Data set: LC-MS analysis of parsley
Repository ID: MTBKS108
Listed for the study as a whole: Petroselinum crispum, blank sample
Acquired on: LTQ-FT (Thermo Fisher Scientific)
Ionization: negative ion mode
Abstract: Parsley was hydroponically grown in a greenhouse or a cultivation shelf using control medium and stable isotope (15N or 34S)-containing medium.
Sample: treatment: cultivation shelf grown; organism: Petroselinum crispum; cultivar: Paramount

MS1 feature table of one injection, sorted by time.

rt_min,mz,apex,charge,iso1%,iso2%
12.29,207.050,1.0e5,-,-,-
12.29,461.151,7.4e4,-,-,-
12.29,537.167,7.4e4,1,21,7
12.29,562.198,6.9e4,1,24,-
12.29,165.040,4.7e4,-,-,-
12.29,690.933,3.9e4,-,-,-
12.29,271.067,3.5e4,-,-,-
12.29,552.746,2.9e4,-,-,-
12.29,279.038,2.4e4,-,-,-
12.29,502.501,2.3e4,-,-,-
12.32,207.051,1.0e5,1,10,-
12.32,244.067,5.5e4,-,-,-
12.32,528.133,5.1e4,-,-,-
12.32,552.760,4.0e4,-,-,-
12.32,421.156,4.0e4,-,-,-
12.32,1381.839,3.2e4,-,-,-
12.32,789.640,2.8e4,-,-,-
12.32,255.072,2.5e4,-,-,-
12.32,525.063,2.3e4,-,-,-
12.32,870.248,2.2e4,-,-,-
12.35,343.124,1.2e5,1,16,-
12.35,345.104,1.1e5,1,12,10
12.35,419.141,7.0e4,1,16,-
12.35,317.109,4.9e4,-,-,-
12.35,811.235,4.1e4,1,39,-
12.35,449.151,3.9e4,-,-,-
12.35,733.261,3.9e4,-,-,-
12.35,785.233,3.3e4,-,-,-
12.35,872.266,2.6e4,-,-,-
12.35,1105.478,2.5e4,-,-,-
12.35,731.244,2.4e4,-,-,-
12.35,433.120,2.3e4,-,-,-
12.38,242.052,1.2e5,1,9,-
12.38,379.101,5.7e4,-,-,-
12.38,699.219,5.0e4,1,35,-
12.38,165.041,4.5e4,-,-,-
12.38,417.125,4.4e4,-,-,-
12.38,614.165,4.1e4,-,-,-
12.38,539.183,3.9e4,-,-,-
12.38,503.162,3.0e4,-,-,-
12.38,519.179,2.9e4,-,-,-
12.38,893.298,2.8e4,-,-,-
12.38,373.098,2.7e4,-,-,-
12.38,441.092,2.5e4,-,-,-
12.41,551.183,9.1e4,-,-,-
12.41,539.138,6.4e4,1,22,30
12.41,165.040,5.6e4,-,-,-
12.41,581.194,4.8e4,1,24,-
12.41,478.141,4.4e4,1,16,-
12.41,591.129,3.0e4,-,-,-
12.41,994.346,2.3e4,-,-,-
12.41,611.204,2.3e4,-,-,-
12.43,227.077,6.6e4,-,-,-
12.43,750.252,3.9e4,-,-,-
12.43,945.271,3.5e4,-,-,-
12.43,751.166,3.4e4,-,-,-
12.47,601.138,1.2e5,1,20,-
12.47,272.062,8.2e4,-,-,-
12.47,1011.242,7.2e4,1,28,-
12.47,608.023,2.6e4,-,-,-
12.47,679.216,2.6e4,1,37,-
12.47,566.145,2.4e4,-,-,-
12.47,593.157,2.3e4,-,-,-
12.47,614.156,2.3e4,-,-,-
12.50,711.220,9.4e4,1,33,-
12.50,1171.280,9.2e4,1,38,18
12.50,770.161,8.9e4,1,25,7
12.50,768.060,5.0e4,1,28,14
12.50,741.230,4.4e4,1,24,-
12.50,812.171,3.4e4,-,-,-
12.50,224.041,3.1e4,-,-,-
12.50,748.236,3.0e4,1,24,-
12.50,224.041,2.8e4,-,-,-
12.50,1105.310,2.6e4,1,46,-
12.50,1009.226,2.5e4,-,-,-
12.54,908.274,6.8e4,1,29,-
12.54,1173.381,2.4e4,-,-,-
12.57,639.199,4.7e4,1,25,-
12.57,610.124,3.9e4,-,-,-
12.57,331.088,3.4e4,-,-,-
12.57,690.922,2.2e4,-,-,-
12.57,871.113,2.1e4,-,-,-
12.61,225.062,3.6e4,-,-,-
12.61,265.992,2.6e4,-,-,-
12.65,605.157,7.3e4,-,-,-
12.65,580.113,2.7e4,-,-,-
12.68,477.061,6.4e4,-,-,-
12.68,521.173,3.9e4,-,-,-
12.68,449.151,3.5e4,-,-,-
12.68,339.074,3.4e4,-,-,-
12.72,309.063,3.0e4,-,-,-
12.75,346.099,5.3e4,-,-,-
12.79,650.119,5.1e4,-,-,-
12.79,606.008,5.0e4,-,-,-
12.79,519.157,4.8e4,-,-,-
12.79,578.098,3.6e4,-,-,-
12.79,447.136,2.8e4,-,-,-
12.79,608.108,2.6e4,-,-,-
12.79,357.104,2.2e4,-,-,-
12.79,327.093,2.2e4,-,-,-
12.82,579.178,7.8e4,-,-,-
12.82,439.086,6.3e4,-,-,-
12.82,439.076,5.0e4,-,-,-
12.82,609.189,5.0e4,-,-,-
12.82,718.226,4.4e4,-,-,-
12.82,667.194,3.1e4,-,-,-
12.82,699.220,2.9e4,-,-,-
12.82,859.280,2.6e4,-,-,-
12.86,719.202,1.0e5,1,31,22
12.86,819.263,7.6e4,-,-,-
12.86,225.062,3.8e4,-,-,-
12.90,404.095,5.0e4,1,11,-
12.90,1430.458,4.0e4,1,93,-
12.93,789.670,2.5e4,-,-,-
12.96,563.839,7.9e4,-,-,-
12.96,520.719,4.4e4,-,-,-
12.96,674.488,3.9e4,-,-,-
12.96,519.966,3.7e4,-,-,-
12.96,614.190,3.5e4,-,-,-
12.96,387.108,3.0e4,-,-,-
12.96,377.086,2.9e4,-,-,-
12.96,552.772,2.6e4,-,-,-
12.99,227.077,4.4e4,-,-,-
12.99,729.201,3.5e4,1,56,-
12.99,535.152,3.2e4,-,-,-
12.99,614.199,2.8e4,-,-,-
13.02,404.112,5.9e4,1,15,-
13.02,729.254,4.8e4,1,32,-
13.02,404.091,3.5e4,-,-,-
13.02,404.116,2.5e4,1,36,-
13.02,503.126,2.4e4,-,-,-
13.06,729.210,9.3e4,1,21,10
13.06,552.758,3.6e4,-,-,-
13.06,729.191,2.9e4,-,-,-
13.06,502.509,2.1e4,-,-,-
13.06,402.089,2.1e4,-,-,-
13.09,145.849,3.2e4,-,-,-
13.09,1105.491,3.1e4,-,-,-
13.09,505.141,3.0e4,-,-,-
13.13,1367.463,7.1e4,1,64,27
13.13,727.215,6.1e4,1,30,-
13.13,533.136,5.2e4,-,-,-
13.13,614.172,4.7e4,-,-,-
13.13,207.050,4.2e4,-,-,-
13.13,789.642,2.9e4,-,-,-
13.16,191.055,7.7e4,-,-,-
13.16,690.946,4.3e4,-,-,-
13.20,533.155,4.6e4,-,-,-
13.20,1070.341,2.9e4,2,90,-
13.20,732.208,2.3e4,2,56,-
13.23,431.105,5.8e4,1,17,-
13.23,933.293,2.4e4,-,-,-
13.23,773.221,2.3e4,-,-,-
13.26,1074.328,7.7e4,1,46,-
13.26,903.267,6.4e4,2,64,-
13.26,1074.830,4.8e4,2,73,-
13.26,1245.389,3.9e4,2,119,-
13.26,908.274,3.4e4,-,-,-
13.26,1233.404,3.2e4,-,-,-
13.26,579.178,2.8e4,-,-,-
13.29,566.158,5.8e4,-,-,-
13.29,1123.321,5.6e4,-,-,-
13.29,534.165,4.1e4,-,-,-
13.29,893.303,2.9e4,-,-,-
13.33,254.052,9.5e4,-,-,-
13.33,399.115,7.4e4,-,-,-
13.33,192.059,5.7e4,-,-,-
13.33,533.151,4.5e4,1,53,-
13.33,106.636,4.0e4,-,-,-
13.33,225.062,3.7e4,-,-,-
13.33,533.189,3.2e4,1,46,-
13.33,533.143,2.4e4,-,-,-
13.33,711.220,2.3e4,-,-,-
13.36,401.130,5.7e4,-,-,-
13.36,614.152,4.0e4,-,-,-
13.36,690.918,3.5e4,-,-,-
13.36,713.236,2.7e4,-,-,-
13.36,1267.364,2.7e4,-,-,-
13.36,943.258,2.1e4,-,-,-
13.40,925.245,8.5e4,1,33,-
13.40,192.059,6.0e4,1,20,-
13.40,673.225,5.7e4,-,-,-
13.40,690.934,4.8e4,-,-,-
13.40,675.756,4.5e4,-,-,-
13.40,552.747,4.4e4,-,-,-
13.40,1199.397,3.5e4,-,-,-
13.40,237.061,2.8e4,-,-,-
13.40,840.150,2.6e4,-,-,-
13.40,481.781,2.5e4,-,-,-
13.40,533.192,2.5e4,-,-,-
13.40,368.503,2.3e4,-,-,-
13.40,384.210,2.2e4,-,-,-
13.43,531.157,9.4e4,1,28,94
13.43,750.211,8.0e4,-,-,-
13.43,1124.128,6.3e4,-,-,-
13.43,677.028,5.6e4,-,-,-
13.43,383.109,5.5e4,1,22,-
13.43,1127.653,5.1e4,-,-,-
13.43,1125.888,4.2e4,-,-,-
13.43,237.062,4.1e4,-,-,-
13.43,1381.864,4.0e4,-,-,-
13.43,479.852,3.8e4,-,-,-
13.43,565.163,3.8e4,-,-,-
13.43,289.033,3.5e4,-,-,-
13.43,1105.507,3.5e4,-,-,-
13.43,383.127,3.4e4,-,-,-
13.43,1343.900,3.1e4,-,-,-
13.43,383.131,3.0e4,-,-,-
13.43,963.544,2.2e4,-,-,-
13.43,1447.427,2.1e4,-,-,-
13.47,519.215,1.0e5,1,24,-
13.47,964.837,9.2e4,-,-,-
13.47,665.215,9.0e4,1,29,-
13.47,962.255,8.9e4,-,-,-
13.47,516.975,7.6e4,-,-,-
13.47,1120.625,7.1e4,-,-,-
13.47,747.094,7.1e4,-,-,-
13.47,381.104,7.1e4,-,-,-
13.47,690.951,6.7e4,-,-,-
13.47,748.649,6.7e4,-,-,-
13.47,614.181,6.5e4,-,-,-
13.47,552.764,5.0e4,-,-,-
13.47,846.081,4.7e4,-,-,-
13.47,789.655,4.3e4,-,-,-
13.47,483.725,4.2e4,-,-,-
13.47,839.170,4.1e4,-,-,-
13.47,751.780,3.6e4,-,-,-
13.47,966.133,3.5e4,-,-,-
13.47,518.093,3.4e4,-,-,-
13.47,519.590,3.3e4,2,61,-
13.47,613.696,3.3e4,-,-,-
13.47,482.427,2.9e4,-,-,-
13.47,559.452,2.9e4,-,-,-
13.47,502.513,2.9e4,-,-,-
13.47,779.187,2.7e4,-,-,-
13.47,345.479,2.1e4,-,-,-
13.47,921.260,2.1e4,-,-,-
13.47,449.382,2.1e4,-,-,-
13.51,373.135,6.6e4,-,-,-
13.51,993.212,4.4e4,1,54,-
13.51,671.967,4.2e4,-,-,-
13.51,1354.021,3.3e4,-,-,-
13.51,179.055,3.2e4,-,-,-
13.51,960.969,2.7e4,-,-,-
13.51,383.105,2.3e4,-,-,-
13.51,481.097,2.2e4,-,-,-
13.55,605.158,6.4e4,-,-,-
13.55,297.083,5.2e4,-,-,-
13.55,651.095,3.2e4,-,-,-
13.55,1161.268,2.5e4,-,-,-
13.58,781.188,3.8e4,-,-,-
13.58,981.213,3.4e4,-,-,-
13.58,723.220,3.3e4,-,-,-
13.58,1065.338,2.3e4,-,-,-
13.61,751.192,1.0e5,1,30,-
13.61,179.056,9.4e4,-,-,-
13.61,439.076,7.9e4,-,-,-
13.61,409.075,7.9e4,-,-,-
13.61,179.056,6.9e4,-,-,-
13.61,1093.309,5.8e4,1,49,-
13.61,359.120,4.5e4,-,-,-
13.61,863.289,4.2e4,1,47,-
13.67,634.124,4.6e4,-,-,-
13.67,227.077,3.9e4,-,-,-
13.67,329.073,3.5e4,-,-,-
13.67,677.155,2.7e4,-,-,-
13.67,614.205,2.7e4,-,-,-
13.71,403.109,5.3e4,-,-,-
13.71,617.133,4.7e4,-,-,-
13.71,251.041,3.5e4,-,-,-
13.71,431.104,3.5e4,-,-,-
13.71,547.152,3.1e4,-,-,-
13.71,209.065,2.1e4,-,-,-
13.74,781.203,1.2e5,1,24,-
13.74,341.109,1.1e5,-,-,-
13.74,439.086,9.2e4,1,12,-
13.74,742.068,7.2e4,1,26,-
13.74,491.162,5.2e4,1,21,-
13.74,385.135,3.7e4,-,-,-
13.74,225.062,3.2e4,-,-,-
13.74,286.041,2.1e4,-,-,-
13.77,383.083,7.7e4,1,14,-
13.77,1084.186,4.2e4,1,40,-
13.77,269.051,4.0e4,-,-,-
13.77,403.145,3.3e4,-,-,-
13.80,565.162,3.3e4,-,-,-
13.80,267.072,2.6e4,-,-,-
13.80,533.137,2.3e4,-,-,-
13.83,419.104,1.2e5,-,-,-
13.83,563.183,8.4e4,-,-,-
13.83,653.215,3.0e4,-,-,-
13.83,371.083,3.0e4,-,-,-
13.83,535.188,2.3e4,-,-,-
13.86,325.041,1.1e5,-,-,-
13.86,947.309,6.5e4,-,-,-
13.86,769.224,5.4e4,-,-,-
13.86,985.289,5.3e4,-,-,-
13.86,607.173,4.8e4,-,-,-
13.86,1105.520,3.3e4,-,-,-
13.86,519.157,2.2e4,-,-,-
13.89,497.114,1.2e5,-,-,-
13.89,843.105,1.1e5,-,-,-
13.89,175.025,9.0e4,-,-,-
13.89,614.745,8.9e4,-,-,-
13.89,443.104,8.3e4,-,-,-
13.89,967.434,8.2e4,-,-,-
13.89,957.256,7.4e4,-,-,-
13.89,959.686,6.7e4,-,-,-
13.89,603.178,6.6e4,-,-,-
13.89,431.086,6.5e4,-,-,-
13.89,614.196,6.0e4,-,-,-
13.89,690.967,6.0e4,-,-,-
13.89,782.228,5.8e4,-,-,-
13.89,675.162,5.5e4,-,-,-
13.89,966.235,5.3e4,-,-,-
13.89,1122.373,4.8e4,-,-,-
13.89,483.076,4.6e4,-,-,-
13.89,471.099,4.6e4,-,-,-
13.89,847.078,4.4e4,-,-,-
13.89,552.778,4.2e4,-,-,-
13.89,789.680,3.9e4,-,-,-
13.89,367.052,3.6e4,-,-,-
13.89,547.152,3.5e4,-,-,-
13.89,437.105,3.4e4,-,-,-
13.89,845.087,3.0e4,-,-,-
13.89,482.427,2.9e4,-,-,-
13.89,517.347,2.8e4,-,-,-
13.89,564.725,2.7e4,-,-,-
13.89,840.150,2.7e4,-,-,-
13.89,841.133,2.5e4,-,-,-
13.89,345.491,2.5e4,-,-,-
13.89,690.980,2.4e4,-,-,-
13.89,368.523,2.3e4,-,-,-
13.89,325.169,2.3e4,-,-,-
13.89,425.216,2.3e4,-,-,-
13.89,480.814,2.2e4,-,-,-
13.92,617.120,1.1e5,1,29,-
13.92,644.161,1.0e5,1,31,-
13.92,517.720,9.3e4,-,-,-
13.92,603.141,9.0e4,1,15,-
13.92,950.255,8.8e4,-,-,-
13.92,562.956,8.8e4,-,-,-
13.92,133.014,8.5e4,-,-,-
13.92,562.076,7.8e4,-,-,-
13.92,397.062,7.6e4,-,-,-
13.92,612.650,7.2e4,-,-,-
13.92,653.139,6.5e4,-,-,-
13.92,561.199,6.2e4,-,-,-
13.92,810.245,6.0e4,-,-,-
13.92,481.136,5.9e4,-,-,-
13.92,912.276,5.6e4,-,-,-
13.92,614.186,5.6e4,-,-,-
13.92,563.839,5.3e4,-,-,-
13.92,560.324,5.3e4,-,-,-
13.92,981.258,5.1e4,-,-,-
13.92,518.466,5.0e4,-,-,-
13.92,552.769,4.7e4,-,-,-
13.92,690.956,4.6e4,-,-,-
13.92,610.569,4.6e4,-,-,-
13.92,518.840,4.4e4,-,-,-
13.92,479.852,4.2e4,-,-,-
13.92,969.186,3.9e4,-,-,-
13.92,789.666,3.9e4,-,-,-
13.92,480.493,3.7e4,-,-,-
13.92,615.798,3.4e4,-,-,-
13.92,450.508,3.2e4,-,-,-
13.92,777.193,3.2e4,-,-,-
13.92,560.761,3.0e4,-,-,-
13.92,1348.940,2.9e4,-,-,-
13.92,562.516,2.8e4,-,-,-
13.92,480.172,2.7e4,-,-,-
13.92,561.637,2.7e4,-,-,-
13.92,345.482,2.7e4,-,-,-
13.92,516.233,2.6e4,-,-,-
13.92,502.519,2.6e4,-,-,-
13.92,1129.425,2.6e4,-,-,-
13.92,1105.215,2.5e4,-,-,-
13.92,516.727,2.4e4,-,-,-
13.92,449.944,2.3e4,-,-,-
13.92,368.513,2.2e4,-,-,-
13.92,520.971,2.2e4,-,-,-
13.92,737.199,2.1e4,-,-,-
13.92,921.272,2.1e4,-,-,-
13.95,440.098,6.3e4,1,14,74
13.95,918.228,3.5e4,-,-,-
13.95,721.203,3.2e4,-,-,-
13.95,748.172,2.9e4,-,-,-
13.95,572.140,2.8e4,-,-,-
13.95,628.166,2.6e4,-,-,-
13.98,648.192,7.5e4,-,-,-
13.98,133.014,7.0e4,-,-,-
13.98,767.245,6.7e4,-,-,-
13.98,383.119,4.5e4,-,-,-
13.98,429.125,3.6e4,-,-,-
13.98,520.064,2.2e4,-,-,-
14.01,725.235,1.2e5,1,30,-
14.01,637.219,3.7e4,1,27,-
14.05,731.127,3.0e4,-,-,-
14.05,227.077,2.6e4,-,-,-
14.09,347.002,3.6e4,-,-,-
